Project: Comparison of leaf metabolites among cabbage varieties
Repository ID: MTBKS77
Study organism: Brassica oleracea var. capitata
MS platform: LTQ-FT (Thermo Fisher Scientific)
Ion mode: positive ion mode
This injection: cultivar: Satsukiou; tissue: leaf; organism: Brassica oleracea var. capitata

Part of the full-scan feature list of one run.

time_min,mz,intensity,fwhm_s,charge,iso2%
16.97,199.029,6.8e3,13,-,-
17.02,300.201,3.2e4,7,-,-
17.02,818.368,6.2e3,20,-,-
17.11,483.106,2.0e4,19,-,-
17.14,1057.342,4.5e4,16,-,-
17.14,544.014,3.2e4,19,-,-
17.14,246.122,2.9e4,12,-,-
17.14,246.119,2.0e4,10,-,-
17.14,485.117,1.9e4,16,-,-
17.14,466.068,8.8e3,14,-,-
17.14,142.097,8.1e3,63,-,-
17.14,223.420,6.9e3,30,-,-
17.17,249.206,3.6e4,10,-,-
17.17,834.181,1.6e4,12,-,-
17.17,670.199,1.1e4,7,-,-
17.20,1265.231,4.0e4,8,-,-
17.20,1034.444,3.4e4,17,2,-
17.20,1282.259,2.3e4,8,-,-
17.20,1185.276,2.2e4,8,-,-
17.20,914.134,2.2e4,10,-,-
17.20,1495.858,1.8e4,29,-,-
17.20,1362.217,1.7e4,8,-,-
17.20,834.154,1.4e4,12,-,-
17.20,957.108,1.4e4,10,-,-
17.20,1118.169,9.3e3,8,-,-
17.24,466.107,3.3e4,16,-,-
17.24,555.053,3.0e4,17,-,-
17.24,817.194,2.5e4,10,-,-
17.24,914.103,2.4e4,12,-,-
17.24,449.055,2.4e4,14,-,-
17.24,469.094,1.2e4,9,-,-
17.24,1101.765,1.1e4,8,-,-
17.24,817.212,1.0e4,10,-,-
17.24,369.095,8.7e3,12,-,-
17.24,1103.742,8.3e3,14,-,-
17.27,1058.345,2.8e4,16,-,-
17.27,224.185,1.4e4,9,-,-
17.31,382.029,1.7e4,29,-,-
17.31,483.115,1.7e4,6,-,-
17.31,1074.368,1.6e4,18,-,-
